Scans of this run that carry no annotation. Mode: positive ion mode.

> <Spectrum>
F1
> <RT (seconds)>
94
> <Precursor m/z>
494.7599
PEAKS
435.1641,100;
184.0746,52;
83.0874,35;
100.1138,34;
229.0066,15
//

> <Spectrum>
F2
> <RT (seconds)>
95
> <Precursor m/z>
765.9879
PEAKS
518.3204,100;
459.2486,25;
765.9822,18
//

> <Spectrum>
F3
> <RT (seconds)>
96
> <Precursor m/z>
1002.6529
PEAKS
1002.6542,100;
991.6707,17;
496.3411,6;
518.3243,4;
999.4330,1;
510.3541,1;
478.3313,1;
992.6620,1;
910.5161,1;
104.1078,1
//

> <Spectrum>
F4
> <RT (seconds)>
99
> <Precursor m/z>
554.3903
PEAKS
496.3407,100;
184.0739,14;
554.3931,12;
478.3305,8
//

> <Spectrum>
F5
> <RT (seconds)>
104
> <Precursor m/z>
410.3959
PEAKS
410.3996,100;
100.1131,69;
83.0869,6;
311.2708,6;
393.3384,5;
323.1714,4;
393.2279,4;
375.2481,3;
375.2870,3;
323.2075,3
//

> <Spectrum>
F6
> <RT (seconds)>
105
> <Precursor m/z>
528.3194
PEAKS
528.3187,100;
469.2901,96;
104.1081,16;
339.2917,13;
387.2872,11;
487.2017,10;
510.3047,9;
425.2625,8;
498.7868,6
//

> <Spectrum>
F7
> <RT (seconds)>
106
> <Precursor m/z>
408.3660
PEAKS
408.3655,100;
363.3102,15;
195.1255,15;
149.0236,12;
100.1135,4;
309.2000,4;
89.0618,4;
196.1144,3;
133.0818,3;
84.0822,2;
391.2802,2;
88.1155,2;
177.1071,1;
391.3019,1;
167.0347,1;
279.1609,1;
224.1741,1;
283.0471,1;
223.0667,1
//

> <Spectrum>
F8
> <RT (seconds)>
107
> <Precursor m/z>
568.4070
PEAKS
510.3541,100;
184.0728,35;
568.4075,20;
492.3407,5
//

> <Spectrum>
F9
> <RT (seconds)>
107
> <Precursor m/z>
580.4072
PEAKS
522.3536,100;
580.4069,17;
184.0723,12;
504.3419,7
//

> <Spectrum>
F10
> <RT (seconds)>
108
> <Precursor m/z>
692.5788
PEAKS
692.5776,100;
100.1131,13;
552.3187,11;
184.0731,11;
634.3935,6;
632.4304,5;
674.4465,4;
575.4487,4;
634.4236,3;
575.4725,3;
674.4102,3;
83.0874,3;
690.3669,2;
104.1091,2;
572.2773,2;
518.3035,1;
439.3590,1;
593.4786,1;
603.1895,1
//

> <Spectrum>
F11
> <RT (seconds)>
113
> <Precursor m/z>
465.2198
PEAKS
235.1479,100;
331.1464,61;
220.1240,33;
237.1645,22;
313.1351,12;
223.1472,10;
281.1074,9;
259.0117,9;
197.0706,9;
119.0849,7;
213.0532,7;
225.0685,7;
299.1138,5;
131.0859,5
//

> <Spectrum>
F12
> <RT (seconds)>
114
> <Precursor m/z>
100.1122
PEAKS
55.0582,100;
83.0883,71;
100.1147,58;
53.0427,4
//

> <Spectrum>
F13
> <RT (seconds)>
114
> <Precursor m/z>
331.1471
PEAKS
235.1477,100;
220.1259,93;
331.1484,28;
223.1487,14;
149.0226,11;
98.9842,11;
313.1391,10;
150.0278,9;
314.1465,9;
219.1177,8;
314.1613,7;
176.9918,7;
234.1393,6;
205.0958,5;
91.0552,5;
252.9991,5;
254.9971,5
//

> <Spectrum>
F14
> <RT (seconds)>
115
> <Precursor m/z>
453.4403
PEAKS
453.4422,100;
100.1145,57;
336.3217,32;
436.3693,10;
418.3280,8;
319.2999,7;
239.1482,6;
395.2100,5;
354.2004,5;
354.3067,5;
240.1588,5;
366.2180,4;
354.2854,3;
83.0871,3
//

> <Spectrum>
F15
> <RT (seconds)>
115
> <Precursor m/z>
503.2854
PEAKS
447.1905,100;
313.1212,83;
88.0780,34;
88.1146,24;
119.0807,14;
460.2481,14;
257.0567,14;
435.1830,11;
171.1141,11;
444.2474,9;
283.1142,9;
227.0401,9;
129.0712,7;
485.3944,7;
133.0629,6;
369.1653,6;
369.1852,6;
83.0529,5;
229.0069,5;
460.2277,5;
59.0620,5;
416.2171,4;
369.1992,4
//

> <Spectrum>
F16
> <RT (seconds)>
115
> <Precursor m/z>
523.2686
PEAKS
184.0730,100;
523.2739,81;
505.3429,31;
185.0789,25;
104.1075,19;
59.0642,13;
340.2876,9;
125.0008,8;
506.2769,5;
478.1985,5
//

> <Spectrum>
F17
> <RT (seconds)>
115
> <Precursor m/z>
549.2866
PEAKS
549.2877,100;
532.2773,20;
59.0632,9;
184.0757,7;
119.0859,5;
531.3537,5;
490.2353,4;
104.1090,2;
504.2417,2;
185.0747,2;
120.0875,2;
504.2674,2;
493.2731,2;
105.1113,1;
398.1982,1;
235.1514,1;
263.1298,1;
133.0611,1;
492.2611,1
//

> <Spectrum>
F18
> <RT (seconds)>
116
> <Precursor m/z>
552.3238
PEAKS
552.3166,100;
235.1486,43;
492.1618,36;
88.1135,35;
509.2690,33;
331.1401,19;
535.3242,17;
411.3236,15;
119.0870,13;
100.1166,10;
496.2508,8;
493.1712,8;
88.0729,7;
279.2311,6;
237.1735,6;
235.1703,4;
517.3056,3;
371.1068,2
//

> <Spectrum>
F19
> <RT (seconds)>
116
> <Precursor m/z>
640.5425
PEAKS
640.5460,100;
100.1138,21;
580.3282,5;
541.4171,5;
184.0768,4;
577.4838,4;
510.3408,3;
580.2914,3;
580.4172,3;
127.1107,2;
577.5170,2;
132.1365,2;
281.2487,1;
219.1743,1;
59.0641,1;
279.2358,1;
605.4597,1;
261.2110,1;
532.3290,1;
185.0691,1;
177.1096,1;
88.1096,1
//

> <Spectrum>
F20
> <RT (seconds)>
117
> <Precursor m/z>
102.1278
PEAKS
102.1300,100;
60.0483,88;
60.0841,15;
58.0686,9;
74.0994,5
//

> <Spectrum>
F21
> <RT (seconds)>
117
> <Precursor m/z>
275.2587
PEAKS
154.9776,100;
113.9491,56;
174.0060,51;
266.1382,50;
216.1290,23;
173.9707,20;
258.1449,19;
258.1857,19;
256.9682,19;
240.1779,18;
118.9196,17;
100.1152,15;
184.0775,15;
174.1355,15;
162.9452,15;
89.0357,11;
149.0359,9;
131.0791,9;
215.0301,8;
131.9624,7;
59.0668,6
//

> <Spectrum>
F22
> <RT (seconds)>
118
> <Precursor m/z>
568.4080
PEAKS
510.3545,100;
568.4082,14;
184.0730,12;
492.3428,8
//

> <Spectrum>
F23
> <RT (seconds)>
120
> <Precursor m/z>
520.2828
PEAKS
503.2556,100;
447.1919,42;
313.1208,25;
520.2818,17;
369.1877,5;
171.1161,4
//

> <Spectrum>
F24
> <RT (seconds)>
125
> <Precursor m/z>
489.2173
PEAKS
377.0906,100;
433.1528,69;
489.2156,65;
321.0277,48;
147.0204,14;
175.0154,5
//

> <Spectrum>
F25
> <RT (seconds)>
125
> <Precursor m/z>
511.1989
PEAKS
511.1956,100;
455.1360,44;
184.0724,11;
493.3436,5;
185.0745,2;
104.1073,2
//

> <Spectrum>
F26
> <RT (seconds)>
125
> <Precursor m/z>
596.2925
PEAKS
88.1133,100;
88.0772,61;
536.1835,25;
509.1969,21;
594.3716,12;
552.2010,11;
561.4447,8;
561.4714,8;
555.1451,8;
534.2880,8;
453.1118,8;
511.1894,5
//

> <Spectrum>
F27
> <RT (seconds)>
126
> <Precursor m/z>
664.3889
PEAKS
664.3893,100;
647.3560,35;
184.0738,20;
517.2208,10;
647.4169,7;
132.1420,4;
527.2856,4;
295.1236,4;
601.3652,3;
531.2681,3;
531.2902,2;
295.1030,2;
647.3098,2;
604.3437,2;
535.2427,2;
115.0927,2;
105.0682,2;
129.0533,1;
277.1083,1
//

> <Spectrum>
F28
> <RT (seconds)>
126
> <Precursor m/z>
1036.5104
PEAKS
531.2726,100;
548.2972,42;
1036.5066,32;
397.1992,6
//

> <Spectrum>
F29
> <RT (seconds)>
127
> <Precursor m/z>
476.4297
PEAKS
476.4309,100;
100.1130,22;
296.1990,10;
295.1968,7;
356.2209,6;
377.3247,2;
83.0882,2;
459.2770,2;
355.2153,2;
195.1217,2;
416.2715,2;
377.1862,1;
393.2200,1;
251.0411,1
//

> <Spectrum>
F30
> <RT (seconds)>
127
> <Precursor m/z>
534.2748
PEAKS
433.1549,100;
534.2749,59;
377.0917,21;
321.0293,7;
489.2177,6;
244.9972,5
//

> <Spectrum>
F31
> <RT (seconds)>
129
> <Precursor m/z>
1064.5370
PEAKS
576.3298,100;
531.2758,19;
1064.5381,10
//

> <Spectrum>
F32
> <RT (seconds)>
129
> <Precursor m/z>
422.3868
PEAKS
422.3859,100;
195.1242,16;
377.3251,9;
362.2224,8;
405.3231,3;
100.1125,2;
133.0848,2;
380.2290,2;
296.2080,2;
405.1583,2;
223.1248,1;
387.3094,1;
327.0502,1;
315.0065,1;
133.1046,1;
89.0555,1;
149.0277,1
//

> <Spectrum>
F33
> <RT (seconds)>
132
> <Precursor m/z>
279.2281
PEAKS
149.0241,100;
98.9759,99;
201.0475,77;
159.0338,69;
158.9973,52;
219.0587,23;
279.2295,17;
219.0924,16;
205.0865,13;
173.0536,8;
121.0277,6;
237.1690,5;
149.0962,4
//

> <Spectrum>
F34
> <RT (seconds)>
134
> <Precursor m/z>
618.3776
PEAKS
531.2757,100;
88.1140,95;
88.0783,35;
119.0867,27;
558.4404,23;
263.1332,12;
397.2048,9;
411.1787,9;
340.2621,6;
253.1569,6;
524.3810,5;
616.5105,5;
558.1523,5;
243.1081,4;
133.0653,4;
559.1486,4;
557.4461,4
//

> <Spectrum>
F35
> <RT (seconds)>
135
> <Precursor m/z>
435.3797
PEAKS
435.3818,100;
377.1927,48;
352.1831,35;
228.9985,20;
100.1150,15;
417.2287,14;
334.1792,12;
59.0648,12;
399.3293,10;
379.1005,10;
352.1994,10;
352.2125,10;
375.2226,7;
59.0685,4;
127.0864,4
//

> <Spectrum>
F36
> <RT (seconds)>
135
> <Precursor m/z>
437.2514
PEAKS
377.1985,100;
295.1970,35;
336.2254,7;
355.2162,5;
355.2913,4
//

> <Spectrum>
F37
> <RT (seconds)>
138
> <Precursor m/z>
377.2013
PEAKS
256.9640,100;
377.1979,26;
317.0257,7;
295.1969,6
//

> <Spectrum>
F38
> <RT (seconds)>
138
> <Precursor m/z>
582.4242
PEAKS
524.3709,100;
582.4230,14;
184.0731,11;
506.3602,7
//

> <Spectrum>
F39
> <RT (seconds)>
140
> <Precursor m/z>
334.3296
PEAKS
334.3318,100;
299.2066,29;
133.0649,20;
107.0711,10;
100.1143,6;
88.0739,2
//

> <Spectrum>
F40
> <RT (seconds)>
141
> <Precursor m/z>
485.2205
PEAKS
485.2231,100;
429.1631,52;
223.0511,18;
373.1049,11;
427.3946,9;
241.1980,7;
324.3249,7;
279.1086,7;
279.1204,6;
305.2397,4;
297.1223,4;
327.2296,4;
271.2150,3;
402.2102,3;
221.1228,3;
213.1637,3;
141.0702,3;
361.0905,2;
215.1441,2
//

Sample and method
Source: Homo sapiens
Study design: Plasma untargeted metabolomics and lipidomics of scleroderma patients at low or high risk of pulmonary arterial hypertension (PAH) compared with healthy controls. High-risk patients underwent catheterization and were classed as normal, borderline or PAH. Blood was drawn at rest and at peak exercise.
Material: plasma
Method: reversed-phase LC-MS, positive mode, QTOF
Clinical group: scleroderma, low risk of PAH
Treatment: rest
Title: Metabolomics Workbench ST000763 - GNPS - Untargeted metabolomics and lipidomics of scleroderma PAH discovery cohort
